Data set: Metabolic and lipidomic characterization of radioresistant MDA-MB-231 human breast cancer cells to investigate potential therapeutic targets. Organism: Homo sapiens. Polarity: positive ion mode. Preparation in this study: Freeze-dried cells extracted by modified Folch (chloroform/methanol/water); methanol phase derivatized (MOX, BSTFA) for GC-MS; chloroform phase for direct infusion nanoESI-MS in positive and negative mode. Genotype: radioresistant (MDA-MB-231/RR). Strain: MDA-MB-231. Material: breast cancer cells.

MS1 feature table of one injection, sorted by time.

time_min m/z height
0.94 680.0 2.0e4
0.95 759.3 3.7e4
0.95 799.6 3.5e4
0.95 985.3 3.3e4
0.95 642.8 2.3e4
0.95 721.6 2.1e4
0.95 816.7 3.8e4
0.95 817.8 3.4e4
0.95 758.3 3.3e4
0.95 687.9 2.2e4
0.95 658.1 2.2e4
0.95 774.0 2.1e4
0.95 609.5 4.0e4
0.95 576.9 3.6e4
0.95 684.0 2.7e4
0.95 748.5 2.2e4
0.95 773.8 2.2e4
0.95 822.7 2.3e4
0.95 815.5 3.3e4
0.95 831.6 2.5e4
0.95 537.1 2.4e4
0.96 805.2 3.8e4
0.96 784.8 3.6e4
0.96 504.6 2.5e4
0.96 790.3 3.3e4
0.96 480.4 2.4e4
0.96 822.1 2.1e4
0.96 778.4 2.1e4
0.96 614.3 2.1e4
0.96 590.6 2.0e4
0.96 594.5 3.7e4
0.96 1042.8 2.8e4
0.96 1035.2 2.8e4
0.96 783.1 2.7e4
0.96 772.7 2.6e4
0.96 532.5 2.4e4
0.96 836.1 2.2e4
0.96 631.3 2.1e4
0.96 730.6 2.0e4
0.96 703.5 2.7e4
0.96 1035.6 2.5e4
0.96 579.8 2.4e4
0.96 811.0 2.4e4
0.96 763.0 2.3e4
0.96 809.8 2.2e4
0.96 835.4 2.1e4
0.96 676.2 2.0e4
0.96 610.2 4.3e4
0.96 1014.4 3.3e4
0.96 773.5 2.8e4
0.96 623.1 2.6e4
0.96 798.3 2.5e4
0.96 772.6 2.2e4
0.97 576.0 3.0e4
0.97 821.1 3.0e4
0.97 835.0 2.6e4
0.97 522.5 2.6e4
0.97 794.5 2.3e4
0.97 735.6 2.0e4
0.97 578.4 3.8e4
0.97 762.7 3.3e4
0.97 1168.4 2.3e4
0.97 816.2 3.6e4
0.97 782.5 3.2e4
0.97 733.5 3.1e4
0.97 980.5 2.7e4
0.97 626.6 2.6e4
0.97 747.5 2.5e4
0.97 824.1 2.3e4
0.97 836.4 2.2e4
0.97 797.9 2.1e4
0.97 821.5 2.0e4
0.97 769.4 2.0e4
0.97 597.4 2.0e4
0.97 748.0 2.0e4
0.97 610.0 4.4e4
0.97 704.5 2.3e4
0.97 677.0 2.2e4
0.97 668.0 2.0e4
0.97 784.9 3.9e4
0.97 985.4 3.5e4
0.97 748.5 2.9e4
0.97 721.0 2.6e4
0.98 895.6 3.2e4
0.98 564.1 2.8e4
0.98 1038.1 2.7e4
0.98 1041.3 2.3e4
0.98 795.5 2.2e4
0.98 792.4 2.2e4
0.98 985.7 2.2e4
0.98 532.2 4.1e4
0.98 577.9 3.6e4
0.98 817.0 3.5e4
0.98 612.4 3.0e4
0.98 680.2 2.9e4
0.98 1034.3 2.8e4
0.98 590.4 2.3e4
0.98 582.9 2.2e4
0.98 580.4 2.1e4
0.98 811.5 2.6e4
